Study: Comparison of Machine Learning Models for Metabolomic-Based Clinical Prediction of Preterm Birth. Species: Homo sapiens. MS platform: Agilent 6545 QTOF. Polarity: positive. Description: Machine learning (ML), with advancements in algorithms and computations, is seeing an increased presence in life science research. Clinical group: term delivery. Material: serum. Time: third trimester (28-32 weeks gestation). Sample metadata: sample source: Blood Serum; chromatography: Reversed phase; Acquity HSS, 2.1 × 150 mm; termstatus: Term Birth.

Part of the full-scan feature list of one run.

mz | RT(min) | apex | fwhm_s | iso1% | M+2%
705.392 | 4.24 | 2.6e3 | 12 | 41 | -
653.368 | 4.24 | 2.5e3 | 17 | - | -
287.145 | 4.24 | 2.3e3 | 5 | 18 | -
765.417 | 4.24 | 2.2e3 | 12 | 37 | -
529.731 | 4.24 | 1.4e3 | 3 | 49 | -
950.518 | 4.24 | 1.4e3 | 10 | - | -
513.302 | 4.24 | 9.3e2 | 3 | 34 | -
217.099 | 4.24 | 8.9e2 | 3 | - | -
116.049 | 4.25 | 5.8e3 | 6 | - | -
361.151 | 4.25 | 1.3e3 | 5 | - | -
686.807 | 4.25 | 3.9e3 | 3 | 62 | -
463.529 | 4.25 | 3.3e3 | 3 | 72 | -
347.898 | 4.25 | 2.5e3 | 4 | 29 | -
450.880 | 4.25 | 2.4e3 | 3 | 78 | -
348.150 | 4.25 | 1.6e3 | 3 | - | -
727.436 | 4.25 | 1.1e3 | 11 | - | -
751.427 | 4.26 | 3.2e3 | 11 | 23 | -
477.229 | 4.26 | 3.1e3 | 3 | 24 | -
635.351 | 4.26 | 2.7e3 | 7 | 40 | -
876.486 | 4.26 | 1.5e3 | 18 | - | -
694.789 | 4.26 | 1.3e3 | 3 | 66 | -
986.565 | 4.26 | 1.3e3 | 6 | 70 | 35
434.518 | 4.26 | 1.2e3 | 4 | 68 | -
769.434 | 4.26 | 1.1e3 | 8 | 46 | -
643.291 | 4.26 | 1.1e3 | 3 | 68 | -
668.361 | 4.26 | 1.2e3 | 14 | 50 | -
207.062 | 4.26 | 9.2e2 | 8 | - | -
253.140 | 4.26 | 9.2e2 | 5 | - | -
697.797 | 4.26 | 8.4e2 | 3 | 76 | -
768.847 | 4.27 | 1.3e3 | 4 | 73 | -
175.073 | 4.27 | 1.3e3 | 4 | - | -
223.144 | 4.28 | 4.9e3 | 4 | 13 | -
153.067 | 4.28 | 1.2e3 | 6 | - | -
889.512 | 4.28 | 9.4e2 | 9 | - | -
269.099 | 4.28 | 8.7e2 | 7 | - | -
267.179 | 4.28 | 1.0e3 | 5 | - | -
177.051 | 4.29 | 1.9e3 | 4 | - | -
152.070 | 4.29 | 1.2e3 | 4 | - | -
227.089 | 4.29 | 4.0e3 | 4 | 9 | -
273.130 | 4.29 | 2.3e3 | 3 | 13 | -
169.086 | 4.29 | 2.1e3 | 5 | - | -
319.169 | 4.29 | 1.2e3 | 4 | - | -
555.312 | 4.29 | 8.4e2 | 21 | - | -
208.094 | 4.30 | 2.2e3 | 3 | - | -
170.095 | 4.30 | 9.4e2 | 4 | - | -
175.034 | 4.30 | 6.4e3 | 7 | 7 | -
254.174 | 4.30 | 1.1e3 | 3 | - | -
202.180 | 4.30 | 8.4e2 | 4 | - | -
234.109 | 4.31 | 3.9e3 | 3 | 13 | -
552.313 | 4.31 | 2.0e3 | 6 | - | -
194.115 | 4.31 | 1.3e3 | 4 | - | -
432.278 | 4.31 | 3.8e3 | 3 | 21 | -
737.419 | 4.31 | 3.6e3 | 18 | 37 | 11
781.444 | 4.31 | 3.2e3 | 14 | - | -
271.114 | 4.31 | 1.7e3 | 5 | - | -
574.357 | 4.31 | 9.7e2 | 6 | - | -
922.524 | 4.32 | 3.6e3 | 4 | 41 | -
211.094 | 4.33 | 6.0e3 | 5 | 11 | -
254.135 | 4.33 | 2.0e3 | 3 | - | -
376.906 | 4.33 | 2.1e3 | 4 | - | -
456.248 | 4.33 | 1.6e3 | 4 | 27 | -
501.871 | 4.34 | 5.4e3 | 4 | 64 | -
489.222 | 4.34 | 4.3e3 | 3 | 65 | -
376.656 | 4.34 | 3.4e3 | 3 | 36 | -
174.068 | 4.34 | 2.4e3 | 3 | - | -
386.204 | 4.34 | 1.5e3 | 4 | 24 | -
752.303 | 4.34 | 1.5e3 | 3 | 78 | -
211.132 | 4.34 | 1.3e3 | 5 | - | -
744.320 | 4.34 | 5.0e3 | 3 | 72 | -
214.105 | 4.34 | 3.0e3 | 4 | - | -
755.310 | 4.34 | 1.3e3 | 3 | 70 | -
782.447 | 4.34 | 1.2e3 | 16 | 26 | -
779.433 | 4.34 | 1.0e3 | 21 | - | -
179.067 | 4.34 | 9.7e2 | 6 | - | -
197.078 | 4.35 | 5.0e3 | 4 | 10 | -
419.756 | 4.35 | 1.5e3 | 11 | - | -
136.075 | 4.35 | 1.3e3 | 6 | - | -
418.229 | 4.35 | 8.4e2 | 17 | - | -
196.094 | 4.36 | 5.7e3 | 4 | - | -
114.091 | 4.36 | 2.0e3 | 5 | - | -
583.310 | 4.36 | 8.5e2 | 10 | - | -
862.495 | 4.36 | 2.8e3 | 12 | - | -
238.105 | 4.36 | 1.0e3 | 3 | - | -
763.435 | 4.37 | 6.5e3 | 15 | 38 | 14
816.460 | 4.37 | 1.7e3 | 13 | - | -
166.122 | 4.37 | 1.1e3 | 3 | - | -
189.050 | 4.37 | 9.9e2 | 4 | - | -
120.055 | 4.38 | 1.2e3 | 3 | - | -
243.119 | 4.38 | 1.0e3 | 6 | - | -
248.124 | 4.38 | 8.7e2 | 3 | - | -
239.088 | 4.38 | 2.8e3 | 18 | 17 | -
400.219 | 4.38 | 1.8e3 | 15 | 30 | -
333.150 | 4.38 | 1.1e3 | 3 | - | -
497.271 | 4.39 | 2.6e3 | 23 | - | -
170.128 | 4.39 | 1.4e3 | 3 | - | -
293.083 | 4.39 | 2.0e3 | 3 | - | -
451.213 | 4.39 | 1.3e3 | 4 | - | -
161.057 | 4.40 | 1.2e3 | 3 | - | -
377.176 | 4.40 | 2.5e3 | 4 | - | -
235.070 | 4.40 | 2.1e3 | 4 | - | -
303.166 | 4.40 | 1.3e3 | 14 | - | -
620.339 | 4.40 | 9.8e2 | 15 | - | -
525.267 | 4.40 | 8.7e2 | 5 | 28 | -
477.305 | 4.41 | 5.4e3 | 10 | 23 | -
739.329 | 4.41 | 1.2e3 | 3 | 66 | -
521.255 | 4.41 | 5.0e3 | 3 | 18 | 6
284.146 | 4.41 | 3.4e3 | 3 | 12 | -
506.276 | 4.41 | 1.2e3 | 13 | 28 | -
223.093 | 4.42 | 4.2e3 | 8 | 12 | -
609.789 | 4.42 | 1.6e3 | 3 | 74 | -
380.252 | 4.42 | 8.6e2 | 4 | - | -
475.290 | 4.43 | 1.8e3 | 12 | - | -
225.073 | 4.43 | 1.5e3 | 8 | - | -
361.181 | 4.43 | 1.3e3 | 3 | 35 | -
172.133 | 4.43 | 1.1e3 | 4 | - | -
183.101 | 4.43 | 1.1e3 | 6 | - | -
255.120 | 4.43 | 2.1e3 | 14 | 14 | -
394.167 | 4.44 | 2.7e3 | 3 | 44 | -
516.758 | 4.44 | 1.7e3 | 3 | 58 | -
347.159 | 4.44 | 1.6e3 | 3 | 22 | -
263.114 | 4.44 | 3.7e3 | 3 | 39 | -
663.381 | 4.44 | 1.2e3 | 11 | - | -
497.773 | 4.44 | 1.1e3 | 11 | - | -
989.565 | 4.45 | 4.5e3 | 13 | 49 | 12
892.512 | 4.45 | 1.9e3 | 15 | - | -
771.363 | 4.45 | 1.5e3 | 3 | 32 | -
746.418 | 4.45 | 1.5e3 | 10 | 59 | 24
486.280 | 4.45 | 1.1e3 | 14 | 58 | -
248.124 | 4.45 | 1.0e3 | 3 | - | -
171.100 | 4.45 | 1.7e3 | 4 | - | -
213.115 | 4.46 | 3.3e3 | 4 | - | -
257.098 | 4.46 | 2.5e3 | 5 | - | -
253.153 | 4.46 | 1.0e3 | 4 | - | -
153.090 | 4.46 | 9.6e2 | 8 | - | -
476.304 | 4.47 | 3.1e3 | 3 | - | -
285.130 | 4.47 | 2.2e3 | 4 | 14 | -
251.088 | 4.47 | 9.7e2 | 4 | - | -
874.503 | 4.47 | 4.2e3 | 15 | 47 | -
209.114 | 4.47 | 2.3e3 | 4 | 17 | -
475.791 | 4.47 | 8.9e2 | 11 | - | -
258.131 | 4.48 | 2.2e3 | 7 | - | -
254.174 | 4.48 | 1.0e3 | 5 | - | -
927.528 | 4.48 | 9.1e2 | 15 | - | -
185.128 | 4.49 | 6.5e3 | 3 | 9 | -
241.104 | 4.49 | 2.8e3 | 6 | - | -
267.120 | 4.49 | 2.3e3 | 6 | 15 | -
848.487 | 4.49 | 2.2e3 | 26 | 43 | -
893.516 | 4.49 | 8.7e2 | 41 | - | -
407.223 | 4.49 | 4.6e3 | 4 | 17 | -
223.153 | 4.49 | 2.3e3 | 3 | - | -
331.171 | 4.49 | 1.4e3 | 4 | - | -
120.080 | 4.50 | 2.4e3 | 4 | - | -
511.287 | 4.50 | 1.5e3 | 18 | - | -
344.193 | 4.50 | 1.4e3 | 4 | - | -
175.075 | 4.51 | 2.6e3 | 4 | - | -
194.115 | 4.51 | 1.7e3 | 4 | - | -
749.417 | 4.51 | 1.2e3 | 8 | - | -
731.407 | 4.51 | 1.1e3 | 14 | - | -
328.231 | 4.51 | 9.7e2 | 5 | - | -
174.127 | 4.52 | 4.5e3 | 8 | 12 | -
193.996 | 4.52 | 8.5e2 | 5 | - | -
207.099 | 4.52 | 1.8e3 | 9 | - | -
530.823 | 4.52 | 1.3e3 | 11 | 74 | -
172.097 | 4.52 | 9.2e2 | 4 | - | -
651.297 | 4.52 | 8.6e2 | 4 | 33 | -
197.115 | 4.53 | 1.4e3 | 4 | - | -
561.810 | 4.53 | 1.4e3 | 14 | - | -
541.814 | 4.53 | 1.2e3 | 11 | 76 | -
566.329 | 4.54 | 4.5e3 | 11 | - | -
552.806 | 4.54 | 1.9e3 | 11 | 74 | -
857.486 | 4.54 | 9.5e2 | 11 | - | -
260.154 | 4.54 | 2.9e3 | 10 | - | -
289.159 | 4.54 | 1.2e3 | 3 | - | -
495.239 | 4.54 | 8.5e2 | 3 | - | -
514.306 | 4.55 | 2.2e3 | 11 | - | -
609.343 | 4.55 | 1.0e3 | 18 | - | -
560.319 | 4.55 | 8.7e2 | 6 | - | -
123.044 | 4.55 | 8.4e2 | 4 | - | -
565.281 | 4.55 | 6.1e3 | 3 | 22 | -
616.342 | 4.55 | 8.3e2 | 23 | - | -
229.105 | 4.56 | 4.0e3 | 6 | 12 | -
985.570 | 4.56 | 2.8e3 | 14 | 52 | -
608.340 | 4.56 | 2.7e3 | 18 | 51 | -
269.099 | 4.56 | 2.7e3 | 3 | - | -
170.117 | 4.56 | 2.5e3 | 3 | - | -
142.122 | 4.56 | 1.1e3 | 3 | - | -
188.128 | 4.56 | 9.3e2 | 3 | - | -
386.203 | 4.57 | 3.7e3 | 4 | 19 | -
218.175 | 4.57 | 2.9e3 | 3 | 15 | -
248.125 | 4.57 | 2.1e3 | 3 | - | -
617.345 | 4.57 | 1.5e3 | 12 | 67 | -
213.073 | 4.57 | 1.4e3 | 4 | - | -
294.690 | 4.57 | 1.4e3 | 4 | 47 | -
224.128 | 4.57 | 1.2e3 | 3 | - | -
253.141 | 4.57 | 1.1e3 | 6 | - | -
313.664 | 4.57 | 9.1e2 | 5 | 58 | -
562.312 | 4.57 | 8.9e2 | 14 | - | -
588.373 | 4.57 | 4.7e3 | 4 | 29 | -
567.327 | 4.57 | 1.7e3 | 11 | - | -
180.101 | 4.57 | 1.2e3 | 4 | - | -
